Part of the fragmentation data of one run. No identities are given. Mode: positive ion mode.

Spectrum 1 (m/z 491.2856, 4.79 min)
[73.030 24]
[80.056 18]
[87.045 13]
[89.061 86]
[90.064 5]
[102.069 33]
[111.074 5]
[124.082 24]
[131.072 5]
[133.088 100]
[134.091 6]
[144.079 6]
[146.095 8]
[155.101 5]
[177.115 35]
[221.141 5]

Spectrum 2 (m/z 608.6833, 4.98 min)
[73.026 15]
[80.052 14]
[87.042 13]
[89.057 70]
[102.065 33]
[111.069 4]
[117.087 4]
[124.077 32]
[131.066 6]
[133.082 100]
[134.085 6]
[144.073 6]
[146.090 12]
[155.094 11]
[166.085 4]
[177.107 38]
[180.097 12]
[221.132 6]
[303.162 5]

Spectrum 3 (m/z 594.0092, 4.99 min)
[73.026 15]
[80.052 16]
[87.042 13]
[89.057 68]
[102.064 34]
[111.070 6]
[117.088 4]
[124.077 29]
[131.067 5]
[133.082 100]
[134.085 6]
[144.073 7]
[146.089 11]
[155.093 8]
[166.084 5]
[177.107 39]
[221.131 5]
[343.155 8]
[344.161 5]

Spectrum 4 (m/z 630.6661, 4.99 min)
[73.026 3]
[80.052 3]
[87.042 4]
[89.057 27]
[102.064 8]
[124.077 9]
[131.066 3]
[133.082 48]
[134.085 3]
[144.072 16]
[146.089 6]
[155.094 3]
[166.085 10]
[177.107 27]
[188.097 5]
[221.131 8]
[349.172 2]
[393.198 3]
[437.223 4]
[481.248 3]
[525.274 3]
[569.297 3]
[613.322 3]
[628.660 13]
[628.995 11]
[630.666 100]

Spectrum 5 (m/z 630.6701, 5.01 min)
[73.025 9]
[80.050 9]
[87.039 12]
[89.055 70]
[102.062 21]
[124.074 22]
[131.063 7]
[133.079 100]
[134.082 7]
[144.069 27]
[146.086 13]
[155.091 6]
[166.081 17]
[168.098 6]
[175.087 5]
[177.103 53]
[178.106 5]
[188.093 8]
[221.126 15]
[349.164 6]
[393.189 8]
[437.212 8]
[481.236 7]
[525.260 6]
[569.284 6]
[613.307 6]
[628.645 9]
[628.980 9]

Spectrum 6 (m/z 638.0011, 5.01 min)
[73.025 8]
[80.050 9]
[87.040 10]
[89.055 56]
[102.062 24]
[117.085 4]
[124.074 26]
[131.063 7]
[133.079 100]
[134.082 6]
[144.069 17]
[146.086 13]
[155.091 13]
[166.081 13]
[177.103 48]
[188.093 6]
[221.127 11]

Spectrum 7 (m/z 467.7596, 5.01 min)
[73.025 41]
[80.050 18]
[87.040 15]
[89.055 100]
[90.059 4]
[102.062 35]
[124.074 21]
[131.062 5]
[133.079 90]
[134.082 6]
[146.086 6]
[155.091 4]
[177.102 26]
[301.140 15]

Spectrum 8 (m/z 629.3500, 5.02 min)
[73.025 10]
[80.050 8]
[87.040 12]
[89.055 71]
[102.062 21]
[117.085 5]
[124.074 25]
[131.063 6]
[133.078 100]
[134.082 8]
[144.069 27]
[146.086 15]
[155.090 8]
[166.081 13]
[168.098 7]
[177.103 55]
[178.106 4]
[188.093 8]
[221.126 14]
[329.129 7]
[349.163 6]
[393.188 8]
[437.211 8]
[481.235 7]
[525.256 5]
[569.286 4]
[613.307 7]

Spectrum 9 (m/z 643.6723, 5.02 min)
[73.025 7]
[80.050 8]
[87.039 10]
[89.055 59]
[102.062 19]
[117.084 4]
[124.074 21]
[131.063 7]
[133.079 100]
[134.082 7]
[144.069 26]
[146.086 13]
[155.091 8]
[166.081 19]
[168.098 5]
[175.087 4]
[177.103 56]
[178.106 5]
[188.093 9]
[221.127 15]
[265.150 4]
[349.165 6]
[393.189 7]
[437.213 7]
[481.236 6]
[525.260 6]
[569.284 6]
[613.307 5]

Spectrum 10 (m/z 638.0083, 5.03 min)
[73.024 13]
[80.049 13]
[87.038 14]
[89.054 68]
[102.060 32]
[117.083 4]
[124.072 31]
[131.061 6]
[133.076 100]
[134.080 7]
[144.066 5]
[146.083 13]
[155.088 10]
[175.084 4]
[177.100 39]
[221.123 8]

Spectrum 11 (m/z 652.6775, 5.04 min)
[73.024 11]
[80.049 12]
[87.038 12]
[89.054 58]
[102.060 30]
[117.083 4]
[124.072 29]
[131.061 7]
[133.077 100]
[134.080 6]
[144.067 9]
[146.084 13]
[155.088 13]
[166.078 6]
[175.084 4]
[177.100 42]
[221.123 8]

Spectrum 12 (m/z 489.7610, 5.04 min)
[73.024 36]
[80.049 20]
[87.038 18]
[89.054 90]
[90.057 5]
[102.060 40]
[111.065 5]
[115.068 4]
[124.072 29]
[131.060 4]
[133.076 100]
[134.080 7]
[146.083 10]
[155.088 5]
[177.100 33]
[221.123 4]

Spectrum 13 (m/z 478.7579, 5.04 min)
[73.023 48]
[80.049 20]
[87.038 19]
[89.053 97]
[90.057 6]
[102.060 38]
[111.064 6]
[124.072 27]
[131.060 5]
[133.076 100]
[134.080 6]
[146.084 9]
[174.062 4]
[177.100 31]
[221.122 4]

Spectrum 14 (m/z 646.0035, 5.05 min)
[73.024 8]
[80.049 9]
[87.038 13]
[89.054 63]
[102.060 20]
[103.032 6]
[117.083 5]
[124.072 23]
[131.061 7]
[133.076 100]
[134.080 6]
[144.067 25]
[146.083 15]
[155.088 8]
[166.078 17]
[168.095 5]
[175.083 6]
[177.100 53]
[178.104 5]
[188.089 7]
[221.124 13]
[349.160 5]
[393.184 6]
[481.230 6]
[525.252 6]
[569.275 5]
[643.311 6]
[643.645 9]

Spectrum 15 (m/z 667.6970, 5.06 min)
[73.024 13]
[80.050 12]
[87.039 14]
[89.054 64]
[102.061 29]
[117.084 5]
[124.073 29]
[131.062 6]
[133.078 100]
[134.081 7]
[144.068 8]
[146.085 13]
[155.090 11]
[166.080 6]
[175.086 5]
[177.101 38]
[221.125 8]

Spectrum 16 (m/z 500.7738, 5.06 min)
[73.024 37]
[80.050 22]
[87.039 17]
[89.054 93]
[90.058 6]
[102.061 41]
[111.066 5]
[124.073 30]
[131.062 5]
[133.078 100]
[134.081 7]
[146.085 10]
[155.089 6]
[177.101 32]
[221.125 5]

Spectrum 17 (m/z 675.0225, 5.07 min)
[73.024 7]
[80.050 7]
[87.039 10]
[89.054 62]
[102.061 21]
[124.073 22]
[131.062 6]
[133.078 100]
[134.081 8]
[144.068 28]
[146.085 13]
[155.090 9]
[166.080 20]
[168.096 6]
[175.085 5]
[177.101 54]
[178.104 5]
[188.091 8]
[221.125 17]
[349.162 5]
[393.185 6]
[437.209 7]
[481.234 6]
[525.256 5]
[657.328 5]
[672.665 9]
[672.999 9]
[673.333 6]

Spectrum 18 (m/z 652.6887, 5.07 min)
[73.024 10]
[80.050 12]
[87.039 13]
[89.054 61]
[102.061 32]
[117.084 5]
[124.073 29]
[131.062 5]
[133.078 100]
[134.081 6]
[144.067 10]
[146.085 15]
[155.089 11]
[166.080 7]
[175.085 5]
[177.101 41]
[188.092 5]
[221.125 7]

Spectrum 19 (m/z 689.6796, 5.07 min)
[73.024 5]
[80.050 5]
[87.039 8]
[89.054 47]
[102.061 14]
[117.084 4]
[124.073 17]
[131.062 5]
[133.078 83]
[134.081 6]
[144.068 23]
[146.085 10]
[155.089 7]
[166.080 16]
[168.096 5]
[177.101 47]
[188.092 10]
[210.103 4]
[221.125 13]
[393.186 5]
[437.209 5]
[481.233 4]
[525.257 4]
[569.279 5]
[687.338 9]
[687.674 10]
[688.009 7]
[689.680 100]

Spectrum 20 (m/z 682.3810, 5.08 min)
[73.025 13]
[80.051 11]
[87.040 15]
[89.056 64]
[102.063 30]
[111.067 4]
[117.086 4]
[124.075 31]
[131.064 8]
[133.079 100]
[134.083 6]
[144.070 7]
[146.087 13]
[155.091 11]
[166.082 6]
[175.087 4]
[177.104 42]
[178.107 4]
[221.128 7]

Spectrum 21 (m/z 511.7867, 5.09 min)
[73.025 35]
[80.051 21]
[87.040 16]
[89.056 98]
[90.059 4]
[102.063 42]
[111.068 4]
[124.075 35]
[131.064 5]
[133.080 100]
[134.083 7]
[146.087 10]
[155.091 6]
[177.104 32]
[221.128 5]

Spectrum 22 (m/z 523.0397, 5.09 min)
[73.025 32]
[80.051 19]
[87.040 17]
[89.056 84]
[90.059 5]
[102.063 38]
[111.068 4]
[124.075 31]
[131.064 6]
[133.080 100]
[134.083 6]
[144.070 4]
[146.087 12]
[155.091 7]
[177.104 37]
[221.128 5]

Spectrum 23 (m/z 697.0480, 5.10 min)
[73.025 9]
[80.051 12]
[87.040 11]
[89.056 55]
[102.063 27]
[117.085 5]
[124.075 29]
[131.064 7]
[133.080 100]
[134.083 6]
[144.070 8]
[146.087 14]
[155.091 12]
[166.082 7]
[168.099 4]
[175.087 5]
[177.104 41]
[221.128 9]

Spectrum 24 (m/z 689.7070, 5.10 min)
[73.025 8]
[80.051 7]
[87.040 13]
[89.056 62]
[102.063 20]
[103.034 4]
[117.085 5]
[124.074 24]
[131.064 9]
[133.079 100]
[134.083 7]
[144.070 28]
[146.086 14]
[155.091 9]
[166.082 21]
[168.099 5]
[175.088 5]
[177.104 54]
[188.094 10]
[199.116 5]
[210.106 5]
[221.128 15]
[349.167 4]
[437.213 6]
[525.265 4]
[687.351 9]
[687.681 9]

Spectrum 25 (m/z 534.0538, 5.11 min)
[73.026 33]
[80.051 20]
[87.041 16]
[89.056 92]
[90.059 4]
[102.063 38]
[117.086 4]
[124.076 31]
[131.065 5]
[133.080 100]
[134.084 7]
[144.071 4]
[146.088 12]
[155.093 7]
[177.105 34]
[221.129 6]

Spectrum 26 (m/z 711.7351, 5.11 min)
[73.025 9]
[80.051 11]
[87.041 14]
[89.056 56]
[102.063 28]
[117.086 5]
[124.076 27]
[131.065 7]
[133.081 100]
[134.084 6]
[144.071 9]
[146.088 15]
[155.093 12]
[166.083 8]
[175.089 5]
[177.105 45]
[188.096 4]
[221.129 9]

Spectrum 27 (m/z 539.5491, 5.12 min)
[73.026 24]
[80.051 15]
[87.041 13]
[89.056 83]
[102.064 35]
[111.068 4]
[124.076 29]
[131.064 5]
[133.080 100]
[134.084 5]
[144.071 12]
[146.088 14]
[155.093 5]
[166.083 8]
[168.101 5]
[177.105 46]
[221.130 9]
[349.170 5]
[393.195 8]
[437.219 9]
[481.243 8]
[525.267 8]

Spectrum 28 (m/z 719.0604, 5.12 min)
[73.026 6]
[80.051 6]
[87.041 12]
[89.056 58]
[102.064 17]
[117.086 5]
[124.076 25]
[131.065 8]
[133.081 100]
[134.084 6]
[144.071 26]
[146.088 13]
[155.093 9]
[166.083 18]
[168.101 6]
[175.089 6]
[177.105 52]
[178.109 5]
[188.096 10]
[210.107 6]
[221.129 16]
[393.194 4]
[481.243 5]
[701.366 5]
[716.702 8]
[717.039 7]
[717.373 5]

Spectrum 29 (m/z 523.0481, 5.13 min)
[73.026 33]
[80.051 16]
[87.041 18]
[89.056 78]
[90.059 5]
[102.063 36]
[111.069 5]
[124.075 31]
[131.064 5]
[133.081 100]
[134.084 6]
[144.071 4]
[146.088 13]
[155.092 7]
[174.066 4]
[175.088 4]
[177.106 33]
[221.129 9]

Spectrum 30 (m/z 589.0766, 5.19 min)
[73.025 23]
[80.050 17]
[87.040 17]
[89.055 76]
[102.062 38]
[117.085 5]
[124.074 34]
[131.063 6]
[133.079 100]
[134.082 6]
[144.069 4]
[146.086 14]
[155.091 9]
[177.103 37]
[221.127 6]
[464.194 4]
[466.209 6]

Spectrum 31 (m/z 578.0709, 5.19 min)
[73.025 21]
[80.050 20]
[87.039 17]
[89.055 83]
[90.059 4]
[102.062 41]
[111.067 4]
[117.085 5]
[124.074 36]
[131.062 6]
[133.079 100]
[134.082 7]
[144.069 6]
[146.086 15]
[155.091 9]
[177.103 37]
[221.127 5]

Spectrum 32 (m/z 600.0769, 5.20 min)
[73.025 18]
[80.050 15]
[87.039 14]
[89.055 69]
[102.062 36]
[117.084 5]
[124.074 34]
[131.063 6]
[133.079 100]
[134.082 6]
[144.069 5]
[146.086 15]
[155.091 10]
[175.087 4]
[177.103 37]
[221.126 6]

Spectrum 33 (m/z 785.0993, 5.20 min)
[73.025 7]
[80.050 9]
[87.040 11]
[89.055 60]
[102.062 29]
[117.085 6]
[124.074 30]
[131.063 9]
[133.079 100]
[134.082 7]
[144.069 10]
[146.086 17]
[155.091 14]
[166.081 9]
[168.098 5]
[175.087 6]
[177.102 51]
[188.093 7]
[199.115 5]
[210.105 4]
[221.127 14]

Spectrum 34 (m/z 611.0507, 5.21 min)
[73.020 20]
[80.045 16]
[87.034 15]
[89.049 72]
[102.056 37]
[111.060 4]
[117.077 5]
[124.066 35]
[131.055 6]
[133.070 100]
[134.074 6]
[144.060 4]
[146.077 15]
[155.081 11]
[168.087 4]
[177.092 38]
[221.113 6]

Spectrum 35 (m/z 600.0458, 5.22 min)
[73.020 17]
[80.045 17]
[87.034 15]
[89.049 69]
[102.056 38]
[117.078 5]
[124.066 36]
[131.055 6]
[133.070 100]
[134.073 7]
[146.077 14]
[155.081 10]
[177.092 37]
[221.113 6]

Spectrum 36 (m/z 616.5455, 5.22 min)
[73.020 18]
[80.045 15]
[87.034 14]
[89.049 72]
[102.056 33]
[117.077 5]
[124.066 35]
[131.055 6]
[133.070 100]
[134.074 6]
[144.060 12]
[146.077 17]
[155.081 9]
[166.071 7]
[168.087 6]
[175.076 5]
[177.092 46]
[221.113 11]
[393.165 5]
[437.185 4]
[481.207 5]
[525.227 4]
[613.270 4]

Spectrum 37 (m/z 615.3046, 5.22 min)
[73.020 15]
[80.045 13]
[87.034 13]
[89.049 68]
[102.056 33]
[117.077 5]
[124.066 33]
[131.055 6]
[133.070 100]
[134.074 6]
[144.060 11]
[146.077 17]
[155.081 9]
[166.071 6]
[168.088 5]
[177.092 44]
[221.113 10]
[393.164 4]
[437.186 4]
[481.207 5]
[525.228 5]
[569.248 4]
[613.269 5]

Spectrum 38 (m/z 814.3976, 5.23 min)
[73.020 6]
[80.046 8]
[87.034 12]
[89.050 58]
[102.056 22]
[117.077 8]
[124.066 29]
[131.055 8]
[133.070 100]
[134.074 5]
[144.060 7]
[146.077 15]
[155.081 15]
[166.071 9]
[168.088 6]
[175.076 7]
[177.091 50]
[188.081 4]
[199.101 5]
[221.113 11]

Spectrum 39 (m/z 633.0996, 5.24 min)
[73.025 18]
[80.050 15]
[87.039 16]
[89.055 67]
[102.062 35]
[117.084 5]
[124.074 36]
[131.063 7]
[133.078 100]
[134.082 7]
[146.086 15]
[155.090 11]
[175.087 4]
[177.102 38]
[221.126 6]

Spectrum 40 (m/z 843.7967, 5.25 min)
[73.025 5]
[80.050 8]
[87.039 14]
[89.055 50]
[102.062 22]
[117.085 7]
[124.074 27]
[131.063 7]
[133.078 100]
[134.082 7]
[144.068 8]
[146.085 17]
[155.090 15]
[166.081 5]
[168.098 8]
[175.087 8]
[177.102 51]
[178.105 4]
[188.093 4]
[199.114 6]
[221.126 12]
[265.150 4]

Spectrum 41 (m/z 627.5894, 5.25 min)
[73.024 20]
[80.050 16]
[87.039 16]
[89.055 78]
[102.062 39]
[117.085 5]
[124.074 35]
[131.063 7]
[133.078 100]
[134.082 5]
[144.069 11]
[146.086 17]
[155.090 9]
[166.080 8]
[168.097 7]
[175.085 4]
[177.102 42]
[221.126 8]

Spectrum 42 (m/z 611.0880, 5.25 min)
[73.024 19]
[80.050 18]
[87.039 16]
[89.055 67]
[102.062 40]
[117.085 6]
[124.074 38]
[131.063 5]
[133.078 100]
[134.082 6]
[146.085 16]
[148.068 14]
[149.072 4]
[150.083 6]
[155.090 9]
[166.077 52]
[167.080 10]
[168.093 21]
[177.102 38]
[180.093 11]
[221.126 6]
[273.145 7]
[275.161 6]
[291.155 8]
[292.156 4]
[293.170 12]

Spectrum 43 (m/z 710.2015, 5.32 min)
[73.031 14]
[80.057 13]
[87.047 15]
[89.062 60]
[102.070 35]
[113.063 4]
[117.094 6]
[124.084 37]
[131.074 7]
[133.090 100]
[134.093 7]
[146.098 17]
[155.103 13]
[168.112 5]
[175.101 5]
[177.117 40]
[221.145 8]

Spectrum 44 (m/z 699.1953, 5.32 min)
[73.031 15]
[80.057 14]
[87.047 15]
[89.062 64]
[102.070 37]
[113.063 4]
[117.094 6]
[124.084 40]
[131.074 7]
[133.090 100]
[134.093 6]
[146.098 21]
[155.103 14]
[168.112 6]
[175.102 5]
[177.117 42]
[221.145 7]

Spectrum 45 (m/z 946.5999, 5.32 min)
[73.031 4]
[80.057 6]
[87.047 14]
[89.062 49]
[102.071 20]
[113.063 5]
[117.094 8]
[124.084 25]
[131.074 9]
[133.090 100]
[134.093 6]
[146.098 19]
[155.104 15]
[168.111 9]
[175.101 9]
[177.117 50]
[178.121 4]
[199.131 7]
[221.145 14]
[265.173 5]

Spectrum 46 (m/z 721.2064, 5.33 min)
[73.031 12]
[80.057 12]
[87.047 14]
[89.062 56]
[102.071 32]
[117.094 6]
[124.084 36]
[131.074 7]
[133.090 100]
[134.093 7]
[146.098 19]
[155.104 14]
[168.112 6]
[175.101 6]
[177.117 42]
[221.145 7]

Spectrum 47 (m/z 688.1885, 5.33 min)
[73.031 13]
[80.057 14]
[87.047 16]
[89.062 61]
[102.071 41]
[113.064 5]
[117.094 7]
[124.084 42]
[131.074 7]
[133.090 100]
[134.092 7]
[146.098 20]
[155.103 13]
[168.112 6]
[177.117 39]
[221.145 6]

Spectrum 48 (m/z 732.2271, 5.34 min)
[73.032 13]
[80.058 13]
[87.048 15]
[89.064 58]
[102.072 34]
[113.065 4]
[117.096 7]
[124.086 36]
[131.076 7]
[133.092 100]
[134.095 7]
[146.100 19]
[155.106 14]
[168.114 6]
[175.104 5]
[177.120 41]
[221.148 8]

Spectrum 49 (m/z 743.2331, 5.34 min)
[73.032 11]
[80.058 11]
[87.048 14]
[89.064 55]
[102.072 32]
[113.065 4]
[117.096 6]
[124.086 37]
[131.076 7]
[133.092 100]
[134.095 7]
[146.100 20]
[155.106 14]
[168.114 6]
[175.104 6]
[177.120 42]
[221.148 8]

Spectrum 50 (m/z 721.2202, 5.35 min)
[73.032 13]
[80.058 14]
[87.048 14]
[89.064 56]
[102.072 36]
[117.096 7]
[124.086 36]
[131.076 6]
[133.092 100]
[134.095 7]
[146.100 19]
[155.106 15]
[168.114 6]
[175.104 5]
[177.120 42]
[221.149 8]

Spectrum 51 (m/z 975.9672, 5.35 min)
[80.058 6]
[87.048 13]
[89.064 49]
[102.072 18]
[113.065 5]
[117.096 9]
[124.086 25]
[131.076 9]
[133.092 100]
[134.095 6]
[146.100 19]
[155.106 14]
[168.114 9]
[175.103 9]
[177.120 53]
[190.129 4]
[199.134 8]
[219.132 4]
[221.148 14]
[265.176 5]

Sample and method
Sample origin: Homo sapiens
Mass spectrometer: maXis
Material: feces (swab extract)
Extract: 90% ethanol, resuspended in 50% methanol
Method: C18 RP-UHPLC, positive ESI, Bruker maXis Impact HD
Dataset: feeding study
